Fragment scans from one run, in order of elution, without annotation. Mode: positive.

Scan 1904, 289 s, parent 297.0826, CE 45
strong (>30%): 73.0466 91.0572 266.9989 283.0301
medium (5-30%): 75.0259 93.0540 204.2005 225.0429 265.0196 268.9955 281.0509 283.0461 285.0276
weak (<5%): 53.9654 76.0121 91.8918 145.0935 206.9535 219.1728 237.0726

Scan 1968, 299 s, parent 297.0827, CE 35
strong (>30%): 73.0466 91.0571 281.0510 283.0302
medium (5-30%): 54.9092 225.0428 229.0013 265.0196 266.9990
weak (<5%): 86.9632

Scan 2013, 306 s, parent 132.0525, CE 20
strong (>30%): 104.0573
medium (5-30%): 72.9369 90.9475 113.9634
weak (<5%): 86.0598 86.0962 132.0521

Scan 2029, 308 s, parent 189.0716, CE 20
strong (>30%): 121.9726 189.0714
medium (5-30%): 43.0177 97.9915 141.1014 182.1001

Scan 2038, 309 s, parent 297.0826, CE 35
strong (>30%): 73.0466 91.0571 281.0507 283.0300
medium (5-30%): 63.9363 112.9445 191.2109 225.0423 265.0194 266.9988

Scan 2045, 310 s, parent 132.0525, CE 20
strong (>30%): 104.0573
medium (5-30%): 72.9369
weak (<5%): 90.9474 113.9633 132.0522

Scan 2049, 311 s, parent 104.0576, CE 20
strong (>30%): 104.0573
medium (5-30%): 96.0522
weak (<5%): 77.0383 78.0417 95.0489

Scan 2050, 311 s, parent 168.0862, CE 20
strong (>30%): 122.0872
medium (5-30%): 121.0839
weak (<5%): 133.0555

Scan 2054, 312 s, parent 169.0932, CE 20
strong (>30%): 121.0838 123.0906
medium (5-30%): 43.0459 74.9703 122.0871 122.9425 123.0858 153.8735

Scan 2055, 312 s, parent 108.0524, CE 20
strong (>30%): 79.0540
medium (5-30%): 108.0523

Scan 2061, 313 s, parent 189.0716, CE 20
strong (>30%): 189.0712
medium (5-30%): 93.1147 121.9723 160.1801

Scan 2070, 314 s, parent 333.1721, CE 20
strong (>30%): 121.0839 167.0894

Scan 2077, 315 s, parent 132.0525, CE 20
strong (>30%): 104.0573
weak (<5%): 72.9369 132.0522

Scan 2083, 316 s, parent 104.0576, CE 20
strong (>30%): 104.0574
medium (5-30%): 96.0523
weak (<5%): 77.0384 78.0417 95.0489

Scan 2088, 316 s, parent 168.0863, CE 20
strong (>30%): 122.0872
medium (5-30%): 121.0839
weak (<5%): 133.0555

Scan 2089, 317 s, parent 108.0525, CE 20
strong (>30%): 79.0540
medium (5-30%): 108.0523

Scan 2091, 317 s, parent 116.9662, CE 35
strong (>30%): 42.2159 42.2995 44.5316 54.0285 56.9421 79.5376 82.9417 86.7281 108.3109

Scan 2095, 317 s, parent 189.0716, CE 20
strong (>30%): 189.0714
medium (5-30%): 41.0156 49.0267 53.9839 87.9741 91.9310 103.9618 108.0539 116.9656 120.9417 121.9726 135.9112 152.1784 175.1415

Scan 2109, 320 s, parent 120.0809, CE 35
strong (>30%): 103.0540 120.0806
medium (5-30%): 77.0384 85.9366 85.9394 91.0541 93.0696 105.1199

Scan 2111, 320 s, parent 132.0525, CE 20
strong (>30%): 104.0573
medium (5-30%): 72.9369 113.9634
weak (<5%): 90.9475 132.0522

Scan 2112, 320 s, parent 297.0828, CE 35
strong (>30%): 73.0466 91.0571 281.0508 283.0302
medium (5-30%): 55.0541 89.0924 122.9374 225.0427 265.0198 266.9987 285.2628 292.2309

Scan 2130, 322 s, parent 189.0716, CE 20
strong (>30%): 75.9190 116.9659 121.9723 123.1204 189.0715
medium (5-30%): 131.9680

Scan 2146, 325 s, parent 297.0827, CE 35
strong (>30%): 73.0466 91.0571 281.0509 283.0302
medium (5-30%): 225.0431 265.0195 266.9988
weak (<5%): 76.9037 84.0889 92.0565

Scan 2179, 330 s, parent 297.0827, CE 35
strong (>30%): 73.0466 91.0572 266.9988 281.0507 283.0302
medium (5-30%): 51.0389 62.9895 83.0854 143.0686 152.9833 153.0864 225.0427 265.0196 284.0307
weak (<5%): 198.0884

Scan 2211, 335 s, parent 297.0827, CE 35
strong (>30%): 73.0466 91.0572 266.9989 281.0509 283.0301
medium (5-30%): 69.0696 139.1651 225.0432 265.0197 284.0308

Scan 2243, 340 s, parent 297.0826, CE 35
strong (>30%): 73.0466 91.0571 281.0509 283.0302
medium (5-30%): 92.9904 149.1321 225.0427 265.0194 266.9989 284.0308

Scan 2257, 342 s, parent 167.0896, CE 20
strong (>30%): 121.0839
medium (5-30%): 84.9595
weak (<5%): 132.0522 149.0445

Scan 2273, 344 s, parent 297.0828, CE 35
strong (>30%): 73.0466 91.0572 266.9987 281.0508 283.0304
medium (5-30%): 75.0258 82.9842 87.8855 172.9367 225.0430 265.0198

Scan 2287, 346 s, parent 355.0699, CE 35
strong (>30%): 73.0466 91.0572
medium (5-30%): 74.0462 74.0500 92.0567 92.0605 285.0095 286.0100 287.0066
weak (<5%): 75.0435 93.0540 269.9785

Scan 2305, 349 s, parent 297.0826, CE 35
strong (>30%): 73.0466 91.0571 266.9985 281.0510 283.0300
medium (5-30%): 67.9748 202.1177 225.0429 236.2693 265.0195 279.0709
weak (<5%): 78.0379 104.1227

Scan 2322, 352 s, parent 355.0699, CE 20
strong (>30%): 73.0465 91.0570 286.0092
medium (5-30%): 74.0460 74.0499 92.0566 92.0601 269.9782 285.0092 287.0061
weak (<5%): 93.0539 183.0033 183.9410 267.9998 268.9795 272.7475 278.2741

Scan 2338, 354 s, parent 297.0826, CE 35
strong (>30%): 73.0466 91.0572 266.9988 281.0510 283.0302
medium (5-30%): 127.1275 206.1032 225.0429 265.0200 293.8640
weak (<5%): 53.9358 61.9728 68.0928 79.0664 112.0697 259.7991 273.0844

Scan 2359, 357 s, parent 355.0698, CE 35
strong (>30%): 73.0466 91.0572
medium (5-30%): 74.0461 74.0499 92.0567 92.0605 285.0095 286.0096 287.0070
weak (<5%): 75.0434 93.0540 269.9780

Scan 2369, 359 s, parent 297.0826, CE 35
strong (>30%): 73.0466 91.0572 281.0509 283.0303
medium (5-30%): 225.0424 265.0197 266.9990 284.0319
weak (<5%): 72.8948 75.0261 85.9419 91.9671 98.0410 109.0668 248.9761

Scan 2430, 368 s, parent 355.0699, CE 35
strong (>30%): 73.0466 91.0572
medium (5-30%): 74.0462 74.0500 92.0567 92.0605 285.0096 286.0099 287.0070
weak (<5%): 75.0435 93.0540 269.9782

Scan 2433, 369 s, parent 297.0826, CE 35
strong (>30%): 73.0466 91.0572 281.0509 283.0302
medium (5-30%): 225.0428 265.0190 266.9989
weak (<5%): 69.0699 113.9945 173.8268 189.2275 220.1006

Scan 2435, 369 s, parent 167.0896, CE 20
strong (>30%): 84.9595 121.0839
medium (5-30%): 102.9701 149.0446

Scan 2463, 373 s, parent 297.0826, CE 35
strong (>30%): 73.0466 91.0571 281.0507 283.0302
medium (5-30%): 73.9889 225.0427 227.0220 265.0199 266.9989 284.0305
weak (<5%): 53.0528 81.0664 87.0197 93.0369 235.0011 239.2887 242.8224

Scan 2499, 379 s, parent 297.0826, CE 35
strong (>30%): 73.0466 91.0572 266.9992 281.0511 283.0304
medium (5-30%): 106.9253 225.0427 265.0198

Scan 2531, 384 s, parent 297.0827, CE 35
strong (>30%): 73.0466 91.0572 281.0508 283.0302
medium (5-30%): 47.0525 69.0697 216.9074 225.0429 227.0228 265.0196 266.9992 286.3261

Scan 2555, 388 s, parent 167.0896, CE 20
strong (>30%): 84.9595 121.0839
medium (5-30%): 102.9700 149.0446
weak (<5%): 107.0853 132.0522

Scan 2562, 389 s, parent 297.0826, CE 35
strong (>30%): 73.0466 91.0571 281.0509 283.0302
medium (5-30%): 67.9898 75.0257 105.0452 198.8926 216.9881 218.8887 225.0429 265.0196 266.9993
weak (<5%): 85.1178 147.0387

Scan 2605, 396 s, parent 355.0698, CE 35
strong (>30%): 73.0466 91.0571
medium (5-30%): 74.0462 74.0500 92.0567 92.0605 93.0540 285.0093 286.0099 287.0070
weak (<5%): 75.0435 269.9789

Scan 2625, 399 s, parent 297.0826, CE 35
strong (>30%): 73.0466 91.0572 266.9988 281.0508 283.0303
medium (5-30%): 132.8581 225.0427 227.0215 265.0196
weak (<5%): 49.0562 65.9303 78.9160 99.8756 125.9304

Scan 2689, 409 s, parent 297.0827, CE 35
strong (>30%): 73.0466 91.0571 281.0508 283.0302
medium (5-30%): 69.0697 78.0035 225.0429 265.0191 266.9987 284.0290
weak (<5%): 107.8744 137.8174

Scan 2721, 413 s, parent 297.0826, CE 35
strong (>30%): 73.0466 91.0572 281.0509 283.0302
medium (5-30%): 225.0427 265.0197 266.9991
weak (<5%): 103.9111

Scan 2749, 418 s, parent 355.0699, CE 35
strong (>30%): 73.0466 91.0572
medium (5-30%): 74.0461 74.0499 92.0567 92.0605 93.0540 285.0095 286.0098 287.0069
weak (<5%): 75.0259 75.0434 269.9785

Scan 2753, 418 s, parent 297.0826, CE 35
strong (>30%): 73.0466 91.0571 281.0507 283.0302
medium (5-30%): 138.9239 225.0427 265.0196 266.9988
weak (<5%): 69.0698 75.0258

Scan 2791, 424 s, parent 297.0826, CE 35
strong (>30%): 73.0466 91.0571 281.0510 283.0302
medium (5-30%): 71.0974 119.0045 225.0428 265.0193 266.9988 284.0305
weak (<5%): 61.0673 86.9541 96.8996 255.9665 276.7373 287.3399

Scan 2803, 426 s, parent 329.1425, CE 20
strong (>30%): 98.9839 168.0928 294.1247 312.1351
medium (5-30%): 60.9397 133.0839 167.0892 179.0897 180.0927 191.2045 256.0087 266.1296 284.1391
weak (<5%): 64.0622

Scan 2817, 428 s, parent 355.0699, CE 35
strong (>30%): 73.0466 91.0571
medium (5-30%): 74.0462 74.0499 92.0567 92.0605 285.0095 286.0099 287.0073
weak (<5%): 75.0434 93.0539 269.9779

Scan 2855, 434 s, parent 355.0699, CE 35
strong (>30%): 73.0465 91.0571
medium (5-30%): 74.0461 74.0499 92.0566 92.0604 285.0096 286.0096 287.0071
weak (<5%): 75.0434 93.0539 269.9778

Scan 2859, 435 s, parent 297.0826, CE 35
strong (>30%): 73.0466 91.0572 281.0509 283.0303
medium (5-30%): 50.0804 62.0278 96.1103 225.0428 265.0197 266.9988 294.1120
weak (<5%): 51.9749 77.9765 130.0476 185.9865 204.0664 284.0310

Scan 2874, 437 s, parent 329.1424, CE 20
strong (>30%): 168.0927 294.1246 312.1349
medium (5-30%): 98.9840 121.0838 167.0893 179.0895 180.0927 266.1293
weak (<5%): 54.0154 122.0872 297.7518 313.1363

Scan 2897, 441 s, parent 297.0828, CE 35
strong (>30%): 73.0466 91.0572 266.9990 281.0508 283.0303
medium (5-30%): 71.0851 147.1653 155.1163 225.0429 265.0196 270.7881
weak (<5%): 109.9385

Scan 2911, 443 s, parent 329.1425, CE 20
strong (>30%): 168.0927 294.1244 312.1349
medium (5-30%): 98.9839 121.0840 167.0892 180.0930 266.1291
weak (<5%): 122.0872 239.1928 278.8265 315.2290

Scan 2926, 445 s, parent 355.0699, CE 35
strong (>30%): 73.0466 91.0572
medium (5-30%): 74.0462 74.0500 92.0567 92.0605 285.0096 286.0100 287.0068
weak (<5%): 75.0434 93.0540 269.9782

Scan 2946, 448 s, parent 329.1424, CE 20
strong (>30%): 168.0928 294.1248 312.1351
medium (5-30%): 98.9839 121.0840 167.0894 179.0896 180.0928 266.1297 313.1367
weak (<5%): 67.8937 90.8702 93.9903 127.0388 133.0839 165.2119 229.8262 284.1412 301.7747

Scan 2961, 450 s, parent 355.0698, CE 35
strong (>30%): 73.0465 91.0570
medium (5-30%): 74.0461 74.0499 92.0566 92.0603 285.0093 286.0094 287.0065
weak (<5%): 75.0433 93.0539 269.9773

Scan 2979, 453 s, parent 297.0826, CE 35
strong (>30%): 73.0466 91.0571 281.0509 283.0301
medium (5-30%): 93.0362 106.9073 225.0429 229.0016 265.0198 266.9991 284.0307
weak (<5%): 51.0110 57.0696 256.0439

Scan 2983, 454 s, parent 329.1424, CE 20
strong (>30%): 294.1247 312.1351
medium (5-30%): 98.9840 121.0840 167.0893 168.0926 179.0890 180.0928 266.1295 313.1370
weak (<5%): 122.0871 127.0390 128.0418 174.9922 265.1261 270.7088 284.1410

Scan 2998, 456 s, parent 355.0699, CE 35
strong (>30%): 73.0466 91.0571
medium (5-30%): 74.0461 74.0500 92.0567 92.0605 285.0094 286.0098 287.0068
weak (<5%): 75.0434 93.0539 269.9788

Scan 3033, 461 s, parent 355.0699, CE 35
strong (>30%): 73.0466 91.0571
medium (5-30%): 74.0462 74.0499 92.0567 92.0605 93.0539 285.0094 286.0097
weak (<5%): 75.0434 287.0068

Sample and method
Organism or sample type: Homo sapiens
MS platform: Thermo Orbitrap Fusion Lumos Tribrid
Method: reversed-phase positive mode
Material: CAR-T cells
Treatment: untreated control
Health: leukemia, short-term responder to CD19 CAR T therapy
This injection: outcome: Short term responders
Title: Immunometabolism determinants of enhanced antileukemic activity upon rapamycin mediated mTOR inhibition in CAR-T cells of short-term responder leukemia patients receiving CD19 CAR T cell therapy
